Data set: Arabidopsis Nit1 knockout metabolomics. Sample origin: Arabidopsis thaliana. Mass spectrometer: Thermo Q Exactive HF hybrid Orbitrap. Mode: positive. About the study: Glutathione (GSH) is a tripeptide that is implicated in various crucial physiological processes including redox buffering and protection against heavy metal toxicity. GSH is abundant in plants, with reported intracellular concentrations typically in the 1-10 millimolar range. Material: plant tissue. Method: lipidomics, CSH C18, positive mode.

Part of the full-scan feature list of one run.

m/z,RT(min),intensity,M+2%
463.3534,3.83,4.9e5,-
188.3781,3.83,4.8e5,-
592.4577,3.84,3.2e6,-
395.3675,3.84,2.0e6,-
163.1330,3.84,1.6e6,-
710.4772,3.84,1.3e6,-
816.5769,3.84,6.0e5,-
949.5293,3.84,5.8e5,-
232.1457,3.84,5.6e5,-
830.5545,3.86,2.6e6,-
791.5401,3.86,2.7e6,-
602.4760,3.87,3.3e6,-
305.2111,3.87,2.3e6,-
469.2798,3.87,2.3e6,-
834.6128,3.87,1.9e6,-
146.6143,3.87,1.5e6,-
353.2688,3.87,1.3e6,-
146.3599,3.88,4.1e6,-
146.3637,3.88,3.3e6,-
309.2424,3.88,2.3e6,-
489.3571,3.88,2.1e6,-
475.3422,3.88,2.0e6,-
333.2423,3.88,2.0e6,-
501.3587,3.88,7.3e5,-
233.1902,3.88,3.3e6,-
337.2740,3.88,2.8e6,-
304.2119,3.88,2.4e6,-
146.6109,3.88,1.9e6,-
461.3264,3.88,1.8e6,-
764.9133,3.89,2.8e6,-
261.2212,3.89,1.7e6,-
515.3742,3.89,1.7e6,-
215.1794,3.89,1.5e6,-
597.4874,3.89,1.5e6,-
835.6075,3.89,6.0e5,-
131.0855,3.90,7.9e5,-
184.0734,3.92,2.6e6,-
195.1325,3.92,2.3e6,-
238.6571,3.95,4.7e6,-
238.9001,3.95,4.3e6,-
238.9078,3.95,2.6e6,-
153.3713,3.95,4.9e5,-
595.4743,3.95,4.1e6,-
710.4764,3.95,2.7e6,-
826.5950,3.95,2.3e6,-
775.5366,3.95,1.8e6,-
830.5561,3.95,1.2e6,-
153.3680,3.95,7.4e5,-
793.5664,3.96,2.5e6,-
664.4913,3.96,1.4e6,-
568.4268,3.96,1.3e6,-
413.8015,3.96,1.2e6,-
982.6455,3.96,1.0e6,-
757.5255,3.96,7.8e5,-
411.7860,3.96,3.5e6,-
838.6356,3.96,8.2e5,-
808.5498,3.96,7.8e5,-
792.5255,3.97,1.8e6,-
208.6312,3.97,1.5e6,-
591.4988,3.97,1.3e6,-
208.6373,3.97,9.1e5,-
208.8822,3.97,6.6e5,-
565.1020,3.97,6.0e5,-
775.5692,3.97,4.4e5,-
752.5312,3.98,3.3e6,-
311.2586,3.98,1.1e6,-
630.5096,3.98,7.4e5,-
190.1302,3.99,3.4e6,-
142.8653,3.99,3.3e6,-
142.8690,3.99,2.2e6,-
190.3754,3.99,2.2e6,-
415.2244,3.99,1.6e6,-
830.5926,3.99,1.6e6,-
190.3810,3.99,1.5e6,-
143.1162,3.99,1.3e6,-
185.8681,3.99,1.1e6,-
143.1197,3.99,8.6e5,-
725.4763,3.99,7.4e5,-
447.2508,3.99,6.6e5,-
185.8732,3.99,6.5e5,-
489.2620,3.99,5.9e5,-
186.1192,3.99,5.6e5,-
507.2724,3.99,5.2e5,-
445.3682,3.99,7.1e5,-
760.1327,3.99,5.7e5,-
465.2616,4.00,9.5e5,-
304.2070,4.00,6.3e5,-
190.6265,4.00,4.5e5,-
765.4719,4.01,3.9e6,15
787.5235,4.01,2.1e6,-
212.6325,4.01,7.1e5,-
143.3726,4.01,4.6e5,-
424.7937,4.01,3.8e6,-
214.1007,4.01,9.7e5,-
341.3055,4.01,7.8e5,-
217.0888,4.02,9.5e5,-
714.5144,4.02,7.1e5,-
143.3690,4.02,4.7e5,-
433.3316,4.03,9.6e5,-
429.3733,4.03,9.3e5,-
159.0305,4.03,7.5e5,-
184.1248,4.03,6.7e5,-
860.5572,4.03,4.6e6,17
392.7783,4.03,3.6e6,-
942.6155,4.03,2.1e6,-
772.5489,4.03,2.0e6,-
764.0175,4.03,1.3e6,-
184.1197,4.03,1.1e6,-
338.3420,4.03,6.8e5,-
816.5388,4.03,6.3e5,-
219.0477,4.03,6.3e5,-
867.6568,4.03,5.0e5,-
450.4314,4.03,4.5e5,-
191.6313,4.03,4.3e5,-
812.5824,4.03,4.2e5,-
599.5040,4.04,4.5e6,-
859.5346,4.04,2.1e6,-
750.5069,4.04,1.7e6,-
907.5232,4.04,7.7e5,-
758.4711,4.04,6.7e5,-
584.4496,4.04,4.7e5,-
411.7852,4.04,4.3e5,-
236.1678,4.05,1.8e6,-
855.5004,4.05,1.4e6,-
806.5419,4.05,1.1e6,-
802.5964,4.05,1.1e6,-
774.5638,4.05,8.2e5,-
390.7629,4.05,7.3e5,-
947.5719,4.05,6.8e5,-
182.1275,4.05,6.0e5,-
780.5167,4.05,4.9e5,-
824.5410,4.05,4.8e5,-
904.6005,4.06,4.2e6,16
770.4905,4.06,2.7e6,-
437.4107,4.06,1.4e6,-
599.4680,4.06,1.0e6,-
818.5296,4.06,5.8e5,-
540.2348,4.06,4.8e5,-
563.4673,4.06,4.6e5,-
214.1020,4.07,1.1e6,-
216.0950,4.07,8.1e5,-
236.0741,4.07,7.8e5,-
368.2352,4.07,6.0e5,-
424.2978,4.07,5.0e5,-
881.5158,4.07,4.4e5,-
820.5503,4.07,3.9e6,-
160.0759,4.07,2.0e6,-
214.0803,4.07,1.4e6,-
410.7784,4.07,1.3e6,-
187.0577,4.07,5.3e5,-
258.0979,4.07,5.0e5,-
959.5710,4.08,2.1e6,21
194.1542,4.08,1.8e6,8
780.4808,4.08,1.7e6,-
622.4449,4.08,1.7e6,-
156.1133,4.08,8.7e5,-
561.4161,4.08,6.8e5,-
816.5764,4.08,6.8e5,-
200.0740,4.08,6.8e5,-
478.3897,4.08,5.9e5,-
281.1654,4.08,5.1e5,-
597.4885,4.08,4.6e5,-
939.5497,4.09,4.6e6,41
752.5325,4.09,5.4e5,-
233.1124,4.09,4.5e5,-
786.5241,4.09,4.5e5,-
726.5084,4.09,4.3e5,-
561.4520,4.10,2.2e6,-
722.5345,4.10,2.1e6,8
768.5640,4.10,1.3e6,14
561.4882,4.10,8.4e5,-
798.5651,4.10,7.7e5,-
838.5465,4.10,7.5e5,-
832.5706,4.10,6.8e5,-
800.5796,4.10,6.7e5,-
761.4622,4.10,6.6e5,-
436.3423,4.10,5.1e5,-
603.7974,4.10,4.9e5,-
757.4870,4.10,4.5e5,-
774.5063,4.10,4.3e5,-
476.4315,4.10,2.0e6,-
459.4049,4.10,1.1e6,-
300.1449,4.10,1.0e6,-
214.0742,4.10,5.3e5,-
242.1209,4.10,5.1e5,-
403.7705,4.11,2.8e6,-
806.5323,4.11,2.8e6,-
301.1411,4.11,1.7e6,-
324.2172,4.11,1.7e6,-
785.5146,4.11,1.1e6,-
366.2642,4.11,9.1e5,-
159.0112,4.11,5.1e5,-
163.1330,4.12,1.6e6,-
717.4474,4.12,4.9e5,-
228.1051,4.12,4.7e5,-
408.7734,4.12,4.7e5,-
413.2666,4.12,4.4e5,-
205.0862,4.13,4.7e6,-
776.5205,4.13,4.2e6,-
214.0777,4.13,1.3e6,-
